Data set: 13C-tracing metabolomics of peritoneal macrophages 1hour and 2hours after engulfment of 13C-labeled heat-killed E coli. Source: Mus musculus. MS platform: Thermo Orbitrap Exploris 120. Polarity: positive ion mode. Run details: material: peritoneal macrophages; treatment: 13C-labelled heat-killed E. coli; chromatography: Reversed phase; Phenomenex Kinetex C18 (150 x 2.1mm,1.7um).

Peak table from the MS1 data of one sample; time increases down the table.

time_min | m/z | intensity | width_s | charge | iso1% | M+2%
3.72 | 780.552 | 3.3e5 | 2 | 1 | 47 | -
3.72 | 78.175 | 3.3e5 | 4 | - | - | -
3.72 | 222.954 | 2.9e5 | 1 | - | - | -
3.72 | 835.667 | 2.5e5 | 2 | 1 | 47 | -
3.72 | 249.915 | 2.3e5 | 1 | - | - | -
3.72 | 834.602 | 2.3e5 | 5 | 1 | 68 | -
3.72 | 277.910 | 2.0e5 | 1 | - | - | -
3.72 | 811.669 | 1.9e5 | 4 | 1 | 73 | -
3.72 | 148.112 | 1.9e5 | 9 | - | - | -
3.72 | 816.589 | 1.9e5 | 2 | - | - | -
3.72 | 317.903 | 1.8e5 | 1 | - | - | -
3.72 | 397.325 | 1.7e5 | 1 | - | - | -
3.72 | 792.589 | 1.2e5 | 2 | - | - | -
3.72 | 744.591 | 1.1e5 | 2 | - | - | -
3.72 | 820.623 | 8.7e4 | 2 | - | - | -
3.73 | 216.150 | 8.0e5 | 1 | - | - | -
3.73 | 242.165 | 6.9e5 | 1 | - | - | -
3.73 | 221.201 | 6.4e5 | 1 | - | - | -
3.73 | 270.196 | 5.4e5 | 1 | - | - | -
3.73 | 306.895 | 3.9e5 | 1 | - | - | -
3.73 | 238.907 | 3.0e5 | 1 | - | - | -
3.73 | 224.989 | 7.5e5 | 2 | 1 | 15 | -
3.73 | 758.570 | 6.0e5 | 5 | 1 | 51 | -
3.73 | 315.929 | 5.2e5 | 2 | - | - | -
3.73 | 182.962 | 4.8e5 | 2 | - | - | -
3.73 | 221.994 | 3.0e5 | 5 | - | - | -
3.73 | 331.915 | 1.8e5 | 2 | - | - | -
3.74 | 95.044 | 1.1e6 | 2 | - | - | -
3.74 | 200.972 | 1.0e6 | 6 | - | - | -
3.74 | 352.291 | 8.9e5 | 5 | 2 | 44 | -
3.74 | 732.554 | 7.8e5 | 4 | 1 | 40 | -
3.74 | 354.932 | 7.8e5 | 3 | - | - | -
3.74 | 187.981 | 7.7e5 | 2 | - | - | -
3.74 | 114.559 | 5.9e5 | 2 | - | - | -
3.74 | 383.789 | 5.5e5 | 2 | - | - | -
3.74 | 761.589 | 5.3e5 | 4 | - | - | -
3.74 | 182.022 | 4.8e5 | 2 | - | - | -
3.74 | 384.290 | 4.5e5 | 1 | - | - | -
3.74 | 431.213 | 4.0e5 | 2 | 2 | 48 | -
3.74 | 102.509 | 3.9e5 | 4 | - | - | -
3.74 | 169.046 | 3.5e5 | 2 | - | - | -
3.74 | 343.924 | 3.5e5 | 2 | - | - | -
3.74 | 93.503 | 3.3e5 | 3 | - | - | -
3.74 | 133.030 | 3.3e5 | 3 | - | - | -
3.74 | 298.966 | 2.8e5 | 1 | - | - | -
3.74 | 412.740 | 2.7e5 | 2 | - | - | -
3.74 | 407.346 | 2.3e5 | 4 | - | - | -
3.74 | 215.983 | 2.2e5 | 5 | - | - | -
3.74 | 178.981 | 2.1e5 | 1 | - | - | -
3.74 | 361.873 | 2.0e5 | 1 | - | - | -
3.74 | 380.251 | 1.8e5 | 1 | - | - | -
3.74 | 785.589 | 1.7e5 | 3 | - | - | -
3.74 | 345.920 | 1.6e5 | 2 | - | - | -
3.74 | 706.584 | 1.4e5 | 3 | - | - | -
3.74 | 320.908 | 1.3e5 | 1 | - | - | -
3.74 | 404.743 | 9.4e5 | 2 | - | - | -
3.74 | 291.890 | 7.7e5 | 2 | - | - | -
3.74 | 421.277 | 7.0e5 | 3 | 2 | 61 | -
3.74 | 174.957 | 7.0e5 | 2 | - | - | -
3.74 | 140.991 | 6.9e5 | 4 | - | - | -
3.74 | 435.306 | 5.8e5 | 3 | - | - | -
3.74 | 123.040 | 5.5e5 | 3 | - | - | -
3.74 | 435.807 | 5.1e5 | 3 | - | - | -
3.74 | 121.023 | 4.6e5 | 4 | - | - | -
3.74 | 395.389 | 3.9e5 | 3 | - | - | -
3.74 | 92.006 | 3.7e5 | 1 | - | - | -
3.74 | 142.984 | 3.0e5 | 4 | - | - | -
3.74 | 190.489 | 2.7e5 | 2 | - | - | -
3.74 | 210.013 | 2.7e5 | 2 | - | - | -
3.74 | 176.952 | 2.6e5 | 1 | - | - | -
3.74 | 432.212 | 2.4e5 | 3 | - | - | -
3.74 | 405.741 | 2.3e5 | 2 | - | - | -
3.74 | 128.019 | 2.3e5 | 1 | - | - | -
3.74 | 788.617 | 2.2e5 | 6 | - | - | -
3.74 | 744.555 | 2.1e5 | 4 | - | - | -
3.74 | 412.415 | 1.8e5 | 2 | - | - | -
3.74 | 213.010 | 1.8e5 | 2 | - | - | -
3.74 | 201.973 | 1.5e5 | 2 | - | - | -
3.74 | 286.907 | 1.4e5 | 3 | - | - | -
3.74 | 92.504 | 1.0e6 | 4 | - | - | -
3.74 | 181.014 | 1.0e6 | 3 | - | - | -
3.74 | 334.912 | 9.0e5 | 2 | - | - | -
3.74 | 293.885 | 6.0e5 | 2 | - | - | -
3.74 | 94.547 | 5.4e5 | 2 | - | - | -
3.74 | 120.526 | 5.3e5 | 3 | - | - | -
3.74 | 284.620 | 4.4e5 | 3 | - | - | -
3.74 | 208.015 | 3.6e5 | 3 | - | - | -
3.74 | 309.900 | 3.3e5 | 2 | - | - | -
3.74 | 311.896 | 2.9e5 | 2 | - | - | -
3.74 | 144.989 | 2.5e5 | 2 | - | - | -
3.74 | 336.908 | 2.3e5 | 2 | - | - | -
3.74 | 422.275 | 2.0e5 | 3 | - | - | -
3.74 | 275.912 | 2.0e5 | 2 | - | - | -
3.74 | 79.997 | 1.9e5 | 2 | - | - | -
3.74 | 202.996 | 1.9e5 | 2 | - | - | -
3.74 | 158.972 | 1.7e5 | 2 | - | - | -
3.74 | 295.881 | 1.3e5 | 2 | - | - | -
3.75 | 112.517 | 1.1e6 | 3 | - | - | -
3.75 | 371.265 | 9.6e5 | 2 | - | - | -
3.75 | 100.011 | 9.5e5 | 3 | - | - | -
3.75 | 185.983 | 9.3e5 | 2 | - | - | -
3.75 | 132.032 | 6.8e5 | 3 | - | - | -
3.75 | 140.962 | 6.2e5 | 2 | - | - | -
3.75 | 417.370 | 5.8e5 | 3 | 1 | 27 | -
3.75 | 153.993 | 5.6e5 | 2 | - | - | -
3.75 | 163.965 | 4.8e5 | 2 | - | - | -
3.75 | 101.010 | 4.8e5 | 2 | - | - | -
3.75 | 83.037 | 4.3e5 | 3 | - | - | -
3.75 | 83.536 | 4.3e5 | 2 | - | - | -
3.75 | 430.214 | 4.0e5 | 2 | - | - | -
3.75 | 386.732 | 3.5e5 | 3 | - | - | -
3.75 | 142.987 | 3.5e5 | 3 | - | - | -
3.75 | 408.258 | 2.7e5 | 2 | - | - | -
3.75 | 273.917 | 2.6e5 | 1 | - | - | -
3.75 | 102.553 | 2.2e5 | 3 | - | - | -
3.75 | 436.303 | 2.2e5 | 2 | - | - | -
3.75 | 100.957 | 2.0e5 | 2 | - | - | -
3.75 | 314.944 | 1.9e5 | 1 | - | - | -
3.75 | 403.245 | 1.8e5 | 2 | - | - | -
3.75 | 68.993 | 1.0e6 | 1 | - | - | -
3.75 | 69.994 | 9.2e5 | 1 | - | - | -
3.75 | 78.999 | 8.2e5 | 2 | - | - | -
3.75 | 184.485 | 6.9e5 | 3 | - | - | -
3.75 | 211.011 | 6.8e5 | 3 | - | - | -
3.75 | 307.900 | 6.2e5 | 2 | - | - | -
3.75 | 143.997 | 6.0e5 | 3 | - | - | -
3.75 | 391.778 | 5.9e5 | 2 | 2 | 52 | -
3.75 | 133.032 | 5.8e5 | 2 | - | - | -
3.75 | 450.727 | 5.2e5 | 2 | 2 | 30 | -
3.75 | 291.885 | 5.2e5 | 2 | - | - | -
3.75 | 395.756 | 4.7e5 | 3 | - | - | -
3.75 | 112.967 | 4.5e5 | 3 | - | - | -
3.75 | 134.530 | 4.4e5 | 3 | - | - | -
3.75 | 434.297 | 4.0e5 | 1 | - | - | -
3.75 | 133.975 | 4.0e5 | 5 | - | - | -
3.75 | 401.246 | 3.9e5 | 3 | 2 | 60 | -
3.75 | 98.961 | 3.8e5 | 4 | - | - | -
3.75 | 91.006 | 3.8e5 | 4 | - | - | -
3.75 | 399.266 | 3.7e5 | 2 | - | - | -
3.75 | 421.729 | 3.5e5 | 2 | - | - | -
3.75 | 206.020 | 3.4e5 | 2 | - | - | -
3.75 | 429.213 | 3.4e5 | 2 | - | - | -
3.75 | 145.981 | 3.4e5 | 3 | - | - | -
3.75 | 92.005 | 3.3e5 | 3 | - | - | -
3.75 | 154.486 | 3.2e5 | 3 | - | - | -
3.75 | 421.227 | 2.9e5 | 2 | - | - | -
3.75 | 160.984 | 2.9e5 | 4 | - | - | -
3.75 | 402.761 | 2.6e5 | 2 | - | - | -
3.75 | 124.964 | 2.5e5 | 3 | - | - | -
3.75 | 508.376 | 2.5e5 | 4 | - | - | -
3.75 | 286.892 | 2.4e5 | 3 | - | - | -
3.75 | 175.480 | 2.3e5 | 4 | - | - | -
3.75 | 114.518 | 2.3e5 | 4 | - | - | -
3.75 | 271.894 | 2.2e5 | 4 | - | - | -
3.75 | 326.937 | 2.1e5 | 3 | - | - | -
3.75 | 482.361 | 2.0e5 | 6 | - | - | -
3.75 | 124.544 | 1.2e5 | 2 | - | - | -
3.76 | 271.917 | 9.4e5 | 2 | - | - | -
3.76 | 108.518 | 8.9e5 | 3 | - | - | -
3.76 | 104.030 | 6.3e5 | 2 | - | - | -
3.76 | 332.911 | 5.7e5 | 2 | - | - | -
3.76 | 393.740 | 5.4e5 | 2 | - | - | -
3.76 | 420.277 | 5.2e5 | 3 | - | - | -
3.76 | 131.035 | 5.0e5 | 1 | - | - | -
3.76 | 82.022 | 4.3e5 | 2 | - | - | -
3.76 | 398.766 | 4.0e5 | 3 | - | - | -
3.76 | 157.988 | 4.0e5 | 3 | - | - | -
3.76 | 311.162 | 3.9e5 | 2 | - | - | -
3.76 | 405.245 | 3.7e5 | 3 | - | - | -
3.76 | 70.991 | 3.4e5 | 3 | - | - | -
3.76 | 152.047 | 3.4e5 | 4 | - | - | -
3.76 | 79.018 | 3.1e5 | 4 | - | - | -
3.76 | 120.536 | 2.8e5 | 4 | - | - | -
3.76 | 102.533 | 2.6e5 | 3 | - | - | -
3.76 | 169.984 | 2.6e5 | 3 | - | - | -
3.76 | 139.018 | 2.5e5 | 10 | - | - | -
3.76 | 387.733 | 2.4e5 | 1 | - | - | -
3.76 | 412.242 | 2.3e5 | 3 | - | - | -
3.76 | 327.919 | 2.2e5 | 2 | - | - | -
3.76 | 252.460 | 2.2e5 | 3 | - | - | -
3.76 | 411.759 | 2.0e5 | 3 | - | - | -
3.76 | 431.756 | 1.8e5 | 4 | - | - | -
3.76 | 309.895 | 1.5e5 | 2 | - | - | -
3.76 | 175.492 | 6.1e5 | 2 | - | - | -
3.76 | 91.028 | 4.9e5 | 2 | - | - | -
3.76 | 123.049 | 4.1e5 | 4 | - | - | -
3.76 | 174.999 | 4.0e5 | 2 | - | - | -
3.76 | 415.261 | 3.4e5 | 4 | - | - | -
3.76 | 398.341 | 2.6e5 | 4 | - | - | -
3.76 | 326.920 | 2.6e5 | 6 | - | - | -
3.76 | 177.981 | 2.4e5 | 4 | - | - | -
3.76 | 163.491 | 2.3e5 | 3 | - | - | -
3.76 | 281.651 | 2.3e5 | 2 | - | - | -
3.76 | 92.522 | 2.1e5 | 3 | - | - | -
3.76 | 139.041 | 2.0e5 | 8 | - | - | -
3.76 | 430.715 | 2.0e5 | 2 | - | - | -
3.76 | 130.035 | 1.7e5 | 2 | - | - | -
3.77 | 224.012 | 8.0e5 | 4 | - | - | -
3.77 | 434.306 | 7.4e5 | 3 | 2 | 60 | -
3.77 | 305.899 | 7.2e5 | 4 | - | - | -
3.77 | 407.756 | 6.1e5 | 2 | - | - | -
3.77 | 131.022 | 4.8e5 | 2 | - | - | -
3.77 | 371.766 | 3.9e5 | 2 | - | - | -
3.77 | 312.943 | 3.6e5 | 3 | - | - | -
3.77 | 285.894 | 3.2e5 | 4 | - | - | -
3.77 | 320.168 | 3.1e5 | 2 | - | - | -
3.77 | 415.763 | 2.9e5 | 1 | - | - | -
3.77 | 313.929 | 2.7e5 | 3 | - | - | -
3.77 | 341.924 | 2.5e5 | 6 | - | - | -
3.77 | 331.676 | 2.4e5 | 3 | - | - | -
3.77 | 401.769 | 2.2e5 | 1 | - | - | -
3.77 | 119.957 | 1.9e5 | 4 | - | - | -
3.77 | 137.964 | 1.4e5 | 3 | - | - | -
3.77 | 426.319 | 1.4e5 | 2 | - | - | -
3.77 | 109.524 | 9.5e5 | 7 | - | - | -
3.77 | 183.986 | 8.5e5 | 6 | - | - | -
3.77 | 90.005 | 6.1e5 | 4 | - | - | -
3.77 | 449.727 | 5.7e5 | 3 | 2 | 51 | -
3.77 | 70.013 | 4.8e5 | 4 | - | - | -
3.77 | 432.764 | 4.5e5 | 2 | 2 | 49 | -
3.77 | 154.475 | 4.4e5 | 3 | - | - | -
3.77 | 433.297 | 4.2e5 | 2 | - | - | -
3.77 | 125.964 | 4.1e5 | 4 | - | - | -
3.77 | 97.969 | 3.9e5 | 4 | - | - | -
3.77 | 418.748 | 3.4e5 | 2 | 2 | 50 | -
3.77 | 193.504 | 3.3e5 | 2 | - | - | -
3.77 | 183.982 | 3.2e5 | 2 | - | - | -
3.77 | 155.987 | 3.1e5 | 5 | - | - | -
3.77 | 261.465 | 3.1e5 | 3 | - | - | -
3.77 | 168.999 | 3.1e5 | 4 | - | - | -
3.77 | 155.975 | 2.8e5 | 4 | - | - | -
3.77 | 94.547 | 2.5e5 | 1 | - | - | -
3.77 | 153.959 | 1.9e5 | 5 | - | - | -
3.77 | 237.020 | 1.9e5 | 3 | - | - | -
3.77 | 131.055 | 1.6e5 | 2 | - | - | -
3.77 | 88.004 | 1.4e5 | 2 | - | - | -
3.78 | 84.081 | 8.5e5 | 9 | - | - | -
3.78 | 108.023 | 8.2e5 | 4 | - | - | -
3.78 | 200.996 | 8.0e5 | 9 | - | - | -
3.78 | 83.061 | 6.7e5 | 1 | - | - | -
3.78 | 330.675 | 4.9e5 | 3 | - | - | -
3.78 | 129.536 | 4.0e5 | 5 | - | - | -
3.78 | 96.515 | 3.9e5 | 2 | - | - | -
3.78 | 406.748 | 3.7e5 | 2 | - | - | -
3.78 | 203.022 | 3.6e5 | 4 | - | - | -
3.78 | 411.740 | 3.4e5 | 4 | - | - | -
3.78 | 200.000 | 3.2e5 | 4 | - | - | -
3.78 | 150.996 | 3.1e5 | 4 | - | - | -
3.78 | 118.017 | 2.9e5 | 2 | - | - | -
3.78 | 122.964 | 2.6e5 | 6 | - | - | -
3.78 | 425.215 | 2.5e5 | 10 | - | - | -
3.78 | 87.510 | 2.4e5 | 2 | - | - | -
3.78 | 129.979 | 2.4e5 | 2 | - | - | -
3.78 | 191.001 | 2.3e5 | 5 | - | - | -
3.78 | 379.752 | 2.3e5 | 2 | - | - | -
3.78 | 394.242 | 2.0e5 | 3 | - | - | -
3.78 | 213.946 | 1.8e5 | 3 | - | - | -
3.78 | 360.124 | 1.6e5 | 2 | - | - | -
3.78 | 67.996 | 1.4e5 | 4 | - | - | -
3.78 | 153.998 | 1.1e5 | 2 | - | - | -
3.78 | 138.995 | 1.1e6 | 6 | - | - | -
3.78 | 196.017 | 7.3e5 | 6 | - | - | -
3.78 | 203.081 | 4.1e5 | 8 | - | - | -
3.78 | 166.954 | 3.3e5 | 4 | - | - | -
3.78 | 107.518 | 3.2e5 | 2 | - | - | -
3.78 | 107.020 | 2.9e5 | 4 | - | - | -
3.78 | 127.972 | 2.5e5 | 5 | - | - | -
3.78 | 166.983 | 2.4e5 | 2 | - | - | -
3.78 | 117.026 | 2.2e5 | 2 | - | - | -
3.78 | 179.985 | 2.2e5 | 5 | - | - | -
3.78 | 105.520 | 2.1e5 | 2 | - | - | -
3.78 | 202.509 | 1.7e5 | 2 | - | - | -
3.78 | 193.999 | 1.6e5 | 4 | - | - | -
3.78 | 398.842 | 1.4e5 | 4 | - | - | -
3.79 | 149.988 | 6.0e5 | 2 | - | - | -
3.79 | 119.515 | 4.0e5 | 2 | - | - | -
3.79 | 193.006 | 2.3e5 | 5 | - | - | -
3.79 | 317.900 | 1.2e5 | 1 | - | - | -
3.79 | 137.037 | 5.7e5 | 2 | - | - | -
3.79 | 318.887 | 5.5e5 | 17 | - | - | -
3.79 | 105.016 | 5.5e5 | 3 | - | - | -
3.79 | 379.251 | 3.9e5 | 4 | - | - | -
3.79 | 117.025 | 3.7e5 | 2 | - | - | -
3.79 | 206.020 | 3.4e5 | 3 | - | - | -
3.79 | 189.489 | 1.4e5 | 1 | - | - | -
3.79 | 160.971 | 1.4e5 | 2 | - | - | -
3.79 | 174.953 | 9.5e5 | 9 | - | - | -
3.79 | 125.530 | 6.5e5 | 4 | - | - | -
3.79 | 142.967 | 4.6e5 | 4 | - | - | -
3.79 | 137.987 | 2.6e5 | 8 | - | - | -
3.79 | 161.494 | 1.9e5 | 3 | - | - | -
3.79 | 215.980 | 1.5e5 | 4 | - | - | -
3.79 | 318.908 | 1.4e5 | 2 | - | - | -
3.80 | 131.023 | 2.2e5 | 3 | - | - | -
3.80 | 96.011 | 2.0e5 | 5 | - | - | -
3.80 | 306.892 | 1.9e5 | 8 | - | - | -
3.80 | 181.978 | 1.8e5 | 4 | - | - | -
3.80 | 77.001 | 1.5e5 | 2 | - | - | -
3.80 | 133.927 | 1.3e5 | 2 | - | - | -
3.80 | 110.023 | 1.1e6 | 3 | - | - | -
3.80 | 119.536 | 7.9e5 | 26 | - | - | -
3.80 | 111.023 | 5.3e5 | 4 | - | - | -
3.80 | 114.964 | 5.1e5 | 25 | - | - | -
3.80 | 119.514 | 4.2e5 | 5 | - | - | -
3.81 | 155.991 | 7.0e5 | 10 | - | - | -
3.81 | 142.962 | 4.7e5 | 11 | - | - | -
3.81 | 213.983 | 3.5e5 | 7 | - | - | -
3.81 | 197.037 | 2.5e5 | 9 | - | - | -
3.81 | 74.096 | 2.0e5 | 4 | - | - | -
3.81 | 277.860 | 1.7e5 | 9 | - | - | -
3.81 | 182.988 | 4.3e5 | 2 | - | - | -
3.81 | 131.930 | 4.1e5 | 5 | - | - | -
3.81 | 154.994 | 2.5e5 | 7 | - | - | -
3.81 | 176.013 | 1.9e5 | 5 | - | - | -
3.81 | 320.883 | 1.9e5 | 5 | - | - | -
3.81 | 176.953 | 1.8e5 | 6 | - | - | -
3.81 | 169.002 | 1.0e5 | 1 | - | - | -
3.82 | 143.959 | 4.4e5 | 2 | - | - | -
3.82 | 201.976 | 4.3e5 | 2 | - | - | -
3.82 | 199.975 | 3.8e5 | 2 | - | - | -
3.83 | 241.884 | 6.8e5 | 4 | - | - | -
3.83 | 98.016 | 2.5e5 | 1 | - | - | -
3.83 | 170.961 | 2.4e5 | 3 | - | - | -
3.83 | 182.979 | 1.6e5 | 8 | - | - | -
3.83 | 369.352 | 1.3e5 | 8 | - | - | -
3.83 | 280.915 | 2.5e5 | 5 | - | - | -
3.83 | 203.971 | 1.2e5 | 2 | - | - | -
3.83 | 293.999 | 1.2e5 | 2 | - | - | -
3.83 | 172.006 | 4.0e5 | 19 | - | - | -
3.83 | 259.894 | 3.3e5 | 5 | - | - | -
3.83 | 252.973 | 2.7e5 | 3 | - | - | -
3.83 | 119.029 | 2.6e5 | 1 | - | - | -
3.83 | 154.986 | 1.9e5 | 6 | - | - | -
3.84 | 110.523 | 2.9e5 | 5 | - | - | -
3.84 | 157.006 | 1.2e5 | 4 | - | - | -
3.84 | 160.971 | 8.0e4 | 3 | - | - | -
3.84 | 119.025 | 2.0e5 | 9 | - | - | -
3.84 | 150.014 | 1.4e5 | 7 | - | - | -
3.85 | 168.484 | 3.0e5 | 8 | - | - | -
3.85 | 396.903 | 2.6e5 | 5 | - | - | -
3.85 | 149.940 | 1.6e5 | 5 | - | - | -
3.85 | 261.465 | 1.4e5 | 5 | - | - | -
3.85 | 187.984 | 9.8e4 | 1 | - | - | -
3.85 | 143.959 | 3.0e5 | 4 | - | - | -
3.86 | 359.819 | 1.5e5 | 7 | - | - | -
3.86 | 173.960 | 1.2e5 | 2 | - | - | -
3.86 | 99.011 | 6.7e5 | 15 | - | - | -
3.86 | 156.011 | 9.9e4 | 6 | - | - | -
3.86 | 246.862 | 9.6e4 | 6 | - | - | -
3.86 | 329.918 | 9.5e4 | 6 | - | - | -
3.87 | 110.023 | 8.5e5 | 4 | - | - | -
3.87 | 163.984 | 9.9e4 | 4 | - | - | -
3.87 | 250.972 | 7.9e4 | 2 | - | - | -
3.87 | 213.946 | 1.1e5 | 4 | - | - | -
3.87 | 225.987 | 8.9e4 | 3 | - | - | -
3.88 | 295.871 | 1.4e5 | 7 | - | - | -
3.88 | 102.533 | 1.3e5 | 5 | - | - | -
3.88 | 355.876 | 8.6e4 | 2 | - | - | -
3.88 | 173.001 | 1.3e5 | 2 | - | - | -
3.88 | 166.954 | 1.2e5 | 4 | - | - | -
3.88 | 303.904 | 8.5e4 | 3 | - | - | -
3.88 | 101.011 | 1.6e5 | 6 | - | - | -
3.88 | 154.979 | 9.3e4 | 2 | - | - | -
3.88 | 172.991 | 8.3e4 | 5 | - | - | -
3.88 | 316.891 | 6.6e4 | 2 | - | - | -
3.89 | 153.011 | 7.9e4 | 2 | - | - | -
3.89 | 158.003 | 8.6e5 | 27 | - | - | -
3.89 | 113.519 | 2.0e5 | 2 | - | - | -
3.89 | 138.480 | 1.9e5 | 12 | - | - | -
3.89 | 154.475 | 1.2e5 | 3 | - | - | -
3.90 | 117.530 | 2.5e5 | 7 | - | - | -
3.90 | 91.009 | 2.2e5 | 2 | - | - | -
3.90 | 121.966 | 9.5e4 | 7 | - | - | -
3.90 | 153.993 | 8.6e4 | 7 | - | - | -
3.90 | 199.029 | 2.3e5 | 10 | - | - | -
3.90 | 185.983 | 1.3e5 | 4 | - | - | -
3.90 | 109.516 | 1.1e5 | 3 | - | - | -
3.90 | 184.990 | 9.9e4 | 5 | - | - | -
3.90 | 88.112 | 8.8e4 | 2 | - | - | -
3.90 | 117.025 | 8.3e4 | 4 | - | - | -
3.90 | 193.989 | 6.5e4 | 2 | - | - | -
3.91 | 109.524 | 4.7e5 | 12 | - | - | -
3.91 | 98.016 | 2.6e5 | 5 | - | - | -
3.91 | 228.008 | 8.4e4 | 2 | - | - | -
3.91 | 249.957 | 9.8e4 | 5 | - | - | -
3.92 | 173.960 | 8.4e4 | 3 | - | - | -
3.92 | 159.006 | 6.4e4 | 3 | - | - | -
3.92 | 141.952 | 5.7e4 | 2 | - | - | -
3.92 | 329.159 | 9.7e4 | 2 | - | - | -
3.92 | 135.970 | 8.8e4 | 16 | - | - | -
3.92 | 76.039 | 8.2e4 | 3 | - | - | -
3.92 | 174.957 | 1.7e5 | 4 | - | - | -
3.92 | 221.994 | 1.2e5 | 5 | - | - | -
3.93 | 145.035 | 9.9e4 | 21 | - | - | -
3.93 | 111.541 | 8.6e4 | 2 | - | - | -
3.93 | 154.979 | 5.8e4 | 2 | - | - | -
3.93 | 181.996 | 2.0e5 | 4 | - | - | -
3.93 | 67.996 | 1.3e5 | 10 | - | - | -
3.93 | 182.979 | 9.3e4 | 5 | - | - | -
3.93 | 102.509 | 9.1e4 | 1 | - | - | -
